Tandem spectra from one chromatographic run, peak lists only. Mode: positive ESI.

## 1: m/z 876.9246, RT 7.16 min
340.3930 [1000], 876.9215 [946],
537.5327 [131]

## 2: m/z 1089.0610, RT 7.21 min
537.5357 [1000], 1089.0648 [349],
534.5266 [324], 552.5324 [83],
282.2798 [48], 299.3059 [41],
264.2675 [31], 281.2971 [31]

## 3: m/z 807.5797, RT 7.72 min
807.5908 [1000], 748.4993 [42],
184.0735 [39], 748.6181 [31],
605.5563 [26], 624.5092 [21],
748.5642 [18], 387.2783 [14],
666.5911 [13], 237.0763 [12]

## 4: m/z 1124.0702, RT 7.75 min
1124.0798 [1000], 587.5494 [882],
559.5171 [793]

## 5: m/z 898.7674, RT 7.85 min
898.7762 [1000], 652.6026 [163],
776.5944 [157], 835.6671 [87],
86.0979 [43], 827.7001 [31],
198.0885 [29], 838.6278 [23],
839.6060 [12], 630.6249 [9]

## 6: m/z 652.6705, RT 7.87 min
652.6722 [1000], 88.1132 [297],
565.5665 [115], 310.3106 [12]

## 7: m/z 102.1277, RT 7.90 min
102.1291 [1000], 60.0472 [475],
60.0840 [385], 58.0678 [124],
74.0981 [63], 72.0838 [28],
57.0726 [18]

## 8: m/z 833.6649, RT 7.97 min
833.6664 [1000], 184.0723 [113],
804.1286 [39], 632.6342 [37],
774.6310 [33], 804.6288 [30],
650.5182 [27], 774.5063 [27],
774.5773 [15], 630.6144 [13]

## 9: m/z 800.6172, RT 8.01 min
800.6234 [1000], 659.5962 [891],
184.0718 [139]

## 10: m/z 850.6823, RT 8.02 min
850.6808 [1000], 709.6134 [191],
791.6127 [139], 667.6196 [65],
778.6022 [60], 654.6132 [57],
184.0730 [33], 837.6803 [32],
790.6098 [15], 423.3853 [12]

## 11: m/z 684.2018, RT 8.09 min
684.2054 [1000], 429.0895 [317],
341.0182 [173], 355.0707 [134],
221.0839 [46], 359.0293 [39],
281.0509 [33], 644.5347 [25],
207.0306 [23], 400.9859 [22]

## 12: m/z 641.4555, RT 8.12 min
606.5435 [1000], 341.2950 [126],
340.2931 [98], 342.2980 [63],
604.5349 [54], 605.5417 [53],
339.2881 [38], 624.5607 [38]

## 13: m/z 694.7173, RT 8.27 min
694.7183 [1000], 579.5349 [354],
593.5973 [224], 102.1275 [194],
327.3358 [33], 310.3087 [29],
309.3252 [22], 692.4991 [20],
311.2925 [14], 309.2752 [12]

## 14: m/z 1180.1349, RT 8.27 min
1180.1414 [1000], 615.5795 [556],
587.5482 [518]

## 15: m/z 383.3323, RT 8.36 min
383.3309 [1000], 301.1414 [942],
365.2854 [82], 341.2482 [79],
149.1377 [78], 365.3164 [61],
121.1053 [47], 215.1828 [47],
161.1294 [41], 81.0730 [39]

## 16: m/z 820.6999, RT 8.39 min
820.7014 [1000], 184.0733 [132],
523.3978 [103], 521.3834 [69],
601.5205 [64], 292.2993 [36],
264.2662 [28], 637.6371 [27],
761.6312 [27], 640.6334 [24]

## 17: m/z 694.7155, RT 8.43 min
579.5349 [1000], 694.7161 [900],
593.5923 [300], 102.1282 [196],
311.2965 [92], 309.3259 [76],
309.2788 [49], 327.3383 [48],
676.6544 [46], 310.3083 [44]

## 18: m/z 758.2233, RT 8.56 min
758.2219 [1000], 281.0510 [188],
503.1074 [163], 429.0884 [115],
341.0175 [86], 355.0701 [74],
415.0362 [73], 299.0609 [41],
221.0839 [39], 184.0727 [18]

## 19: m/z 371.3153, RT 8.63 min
355.0697 [1000], 301.3295 [597],
266.9977 [495], 129.0529 [190],
300.3260 [183], 73.0480 [180],
281.0542 [163], 285.0088 [161],
371.3158 [155], 250.9657 [139]

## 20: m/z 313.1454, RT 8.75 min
149.0232 [1000], 91.0546 [922],
313.1489 [217], 205.0828 [199],
253.2153 [88], 210.9270 [57],
239.0754 [50], 121.0270 [36],
133.1024 [30]

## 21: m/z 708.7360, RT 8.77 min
708.7323 [1000], 88.1123 [162],
621.6272 [64], 673.5981 [20],
691.5375 [11], 310.3056 [10],
337.3607 [9], 59.0630 [8],
649.5568 [8], 621.6558 [8]

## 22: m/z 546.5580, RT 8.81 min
546.5574 [1000], 536.5746 [228],
529.3749 [47], 284.2929 [26],
321.2975 [19], 291.2320 [18],
293.2669 [16], 403.2264 [16],
322.3092 [12], 531.5446 [7]

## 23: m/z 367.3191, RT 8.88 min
367.3214 [1000], 88.1132 [426],
89.1175 [145], 322.3080 [59],
275.2813 [42], 83.0882 [31],
293.2817 [29], 135.1156 [29],
55.0591 [27], 69.0715 [25]

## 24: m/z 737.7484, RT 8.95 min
737.7487 [1000], 88.1133 [280],
720.5232 [267], 632.6332 [214],
702.5697 [164], 579.5274 [75],
450.2921 [74], 432.2755 [73],
720.5751 [62], 688.6671 [61]

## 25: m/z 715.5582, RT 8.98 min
715.5641 [1000], 445.2039 [15],
617.4891 [7]

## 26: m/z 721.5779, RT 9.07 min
721.5760 [1000], 397.2733 [126],
686.6159 [24], 451.2183 [12],
580.5396 [9], 347.2908 [8]

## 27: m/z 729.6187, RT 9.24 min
729.6177 [1000], 640.6260 [171],
360.3513 [101], 727.2558 [15],
711.6926 [12], 711.6199 [11],
447.3588 [7], 669.6478 [7]

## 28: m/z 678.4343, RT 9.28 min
643.6384 [1000], 660.6666 [866],
292.2997 [221], 664.6439 [191],
264.2688 [114], 642.6450 [113],
661.6533 [52], 362.3605 [43],
310.3107 [43], 361.3550 [42]

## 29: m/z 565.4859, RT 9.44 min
310.3106 [1000], 282.2792 [984],
565.4832 [580], 327.3370 [408],
309.3264 [354], 281.2947 [336],
299.3052 [335], 547.5617 [41]

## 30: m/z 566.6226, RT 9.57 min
566.6220 [1000], 310.3100 [354],
311.3131 [318], 282.2799 [304],
283.2810 [260], 328.3402 [162],
327.3366 [133], 300.3109 [126],
309.3246 [103], 299.3024 [71]

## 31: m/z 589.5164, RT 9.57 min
589.5162 [1000], 121.0982 [25],
149.1306 [18], 310.3078 [17],
95.0864 [16], 283.2817 [8],
571.6133 [7], 251.2400 [7],
247.2384 [7], 135.0807 [7]

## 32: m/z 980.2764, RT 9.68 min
980.2821 [1000], 503.1081 [116],
429.0886 [113], 355.0694 [71],
281.0505 [47], 221.0838 [31],
341.0214 [25], 299.0642 [18],
415.0355 [17], 295.1013 [12]

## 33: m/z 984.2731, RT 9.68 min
984.2811 [1000], 429.0839 [117],
506.1112 [64], 431.0873 [56],
357.0681 [50], 432.0923 [45],
283.0514 [36], 299.0615 [31],
221.0808 [28], 504.1007 [27]

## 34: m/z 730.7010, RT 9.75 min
730.7039 [1000], 184.0724 [41],
712.7019 [20], 694.6934 [6]

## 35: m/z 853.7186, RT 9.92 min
853.7218 [1000], 823.6843 [187],
549.7811 [113], 613.8918 [60],
548.7732 [21], 571.4719 [18],
612.8853 [17], 835.7121 [17],
793.5477 [13], 597.4825 [11]

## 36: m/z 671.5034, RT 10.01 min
671.5034 [1000], 197.0802 [142],
653.4945 [52], 639.4918 [46],
461.4103 [26], 385.2757 [18],
149.1349 [15], 203.1795 [10],
217.1961 [9], 589.4731 [7]

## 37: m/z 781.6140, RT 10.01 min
781.6099 [1000], 197.0808 [77],
510.4585 [64], 522.4606 [62],
536.4765 [52], 538.4969 [44],
763.7689 [42], 509.4537 [37],
508.4420 [34], 524.4758 [27]

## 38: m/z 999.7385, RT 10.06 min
999.7414 [1000], 949.7151 [124],
652.5478 [45], 609.6688 [42],
717.5263 [36], 949.7809 [30],
608.6618 [29], 939.6138 [23],
604.5388 [22], 857.6314 [22]

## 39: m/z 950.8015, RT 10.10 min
950.8026 [1000], 493.3880 [202],
603.5342 [182], 509.3826 [101],
763.6694 [47], 465.3926 [37],
679.5747 [28], 463.3761 [26],
792.6715 [24], 619.5293 [23]

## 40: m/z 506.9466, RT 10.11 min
430.0808 [1000], 447.1128 [612],
490.1547 [427], 116.1486 [416],
117.1454 [209], 88.1116 [175]

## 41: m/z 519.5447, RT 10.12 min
519.5513 [1000], 510.5872 [602],
501.5422 [159], 281.0544 [57],
95.0859 [54], 281.2960 [54],
283.2275 [32], 69.0746 [30],
135.1157 [29], 501.4874 [26]

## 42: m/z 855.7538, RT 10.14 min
575.5043 [1000], 547.4734 [907],
603.5333 [540], 837.7228 [237],
601.5190 [208], 549.4874 [181],
573.4839 [162], 339.2900 [91],
265.2531 [72], 237.2216 [60]

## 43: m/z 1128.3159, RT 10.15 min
1128.3152 [1000], 925.7306 [149],
429.0900 [129], 355.0695 [101],
281.0510 [40], 503.1090 [35],
221.0841 [27], 1111.2855 [20],
577.1278 [16], 295.1003 [14]

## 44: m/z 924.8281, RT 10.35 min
603.5356 [1000], 625.5204 [738],
601.5205 [535], 907.7772 [481],
627.5361 [261], 339.2904 [190],
287.2381 [106], 653.5518 [99],
599.5042 [95], 629.5512 [77]

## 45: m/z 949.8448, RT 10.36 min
604.5389 [1000], 603.5349 [552],
650.5225 [465], 932.7776 [310],
649.5189 [174], 626.5215 [128],
311.2368 [71], 602.5233 [69],
625.5187 [69], 339.2888 [67]

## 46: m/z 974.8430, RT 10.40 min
629.5503 [1000], 627.5347 [451],
651.5343 [388], 675.5346 [292],
957.7909 [288], 649.5185 [229],
339.2891 [114], 623.5009 [70],
701.5500 [64], 311.2364 [61]

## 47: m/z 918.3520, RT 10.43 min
613.8913 [1000], 918.3503 [736],
614.8964 [208], 612.8859 [199]

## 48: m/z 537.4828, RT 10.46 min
535.8911 [1000], 284.3315 [547],
285.3351 [530], 537.4879 [136]

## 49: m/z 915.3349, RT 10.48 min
915.3361 [1000], 611.8804 [362],
610.8735 [320], 612.8861 [231],
613.8936 [75], 633.6364 [43],
616.5397 [40], 632.6361 [32],
603.5372 [31], 615.5331 [28]

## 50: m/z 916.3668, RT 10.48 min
611.8790 [1000], 612.8858 [872],
613.8920 [348], 610.8727 [87],
614.8942 [36], 634.5428 [35],
633.6345 [31]

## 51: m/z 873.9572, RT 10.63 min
603.5349 [1000], 575.5021 [942],
591.5349 [904], 604.5393 [413],
574.4927 [370], 601.5253 [214],
855.7807 [213], 550.4938 [156],
577.5250 [136], 856.7512 [106]

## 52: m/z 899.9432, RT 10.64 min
603.5355 [1000], 885.7931 [853],
577.5206 [407], 601.5203 [348],
629.5546 [219], 576.5086 [166],
573.5272 [161], 555.5197 [105],
265.2589 [96], 529.4935 [87]

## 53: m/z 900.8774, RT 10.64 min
577.5178 [1000], 601.5190 [954],
603.5352 [712], 627.5341 [208],
883.7784 [180], 575.5027 [139],
339.2890 [108], 629.5505 [97],
289.2513 [64], 631.5636 [59]

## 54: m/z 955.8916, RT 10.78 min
632.5695 [1000], 656.5692 [923],
938.8262 [721], 631.5658 [567],
604.5381 [457], 655.5659 [438],
628.5380 [287], 603.5347 [247],
578.5223 [224], 630.5542 [222]

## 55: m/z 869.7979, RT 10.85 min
581.5415 [1000], 582.5449 [833],
580.5385 [560], 579.5345 [113]

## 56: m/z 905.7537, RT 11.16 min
905.7568 [1000], 606.5519 [257],
605.5446 [202], 604.5379 [142],
603.5339 [56], 578.5213 [33],
632.5679 [27], 577.5208 [26],
888.8079 [19], 631.5649 [17]

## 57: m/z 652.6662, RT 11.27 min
652.6720 [1000], 592.6758 [441],
88.1131 [183], 565.5699 [123],
634.6448 [17]

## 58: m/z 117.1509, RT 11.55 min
75.1013 [1000], 74.0978 [600],
59.0695 [65], 58.0665 [63],
73.0864 [51], 98.9753 [40],
72.0839 [37], 89.1132 [34]

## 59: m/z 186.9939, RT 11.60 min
104.9921 [1000], 169.9657 [607],
127.9552 [439], 186.9944 [218],
145.0953 [143], 88.0220 [85],
145.9666 [77], 145.0613 [68],
113.9413 [52], 55.0550 [46]

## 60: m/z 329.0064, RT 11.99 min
98.9841 [1000], 329.0049 [734],
174.9907 [574], 252.9952 [438],
176.9892 [233], 250.9997 [175],
102.1274 [87], 262.9810 [75],
247.0077 [63], 268.2610 [56]

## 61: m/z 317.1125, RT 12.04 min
317.1141 [1000], 256.9641 [116],
274.9727 [31], 256.8798 [19],
299.1531 [19], 256.9911 [18],
257.1416 [18], 197.0426 [13],
257.1075 [12], 88.1119 [11]

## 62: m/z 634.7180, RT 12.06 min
634.7219 [1000], 617.4241 [37],
291.2312 [14], 575.0270 [14],
599.4980 [7], 454.8820 [6]

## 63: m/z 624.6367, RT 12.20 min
624.6381 [1000], 88.1125 [258],
537.5334 [68], 607.3886 [24],
282.2777 [23], 281.2991 [18],
495.2649 [16], 622.6297 [11],
59.0622 [11], 565.5667 [10]

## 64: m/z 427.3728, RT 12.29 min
185.1160 [1000], 427.3780 [972],
344.9842 [328], 139.1110 [219],
315.2531 [157], 203.1271 [151],
262.9818 [140], 297.2411 [118],
121.1006 [75], 105.0287 [75]

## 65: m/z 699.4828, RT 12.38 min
699.4932 [1000], 601.5156 [263],
579.5347 [200], 429.3026 [16],
120.9662 [8]

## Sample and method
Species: Homo sapiens
Method: QTOF positive mode
Time: 24 h
Medium: delipidated serum DMEM
Material: cells
Dose: 200 uM
Strain: Huh7 Lok cell line
Genotype: GCKR knockdown
Treatment: oleic acid
Data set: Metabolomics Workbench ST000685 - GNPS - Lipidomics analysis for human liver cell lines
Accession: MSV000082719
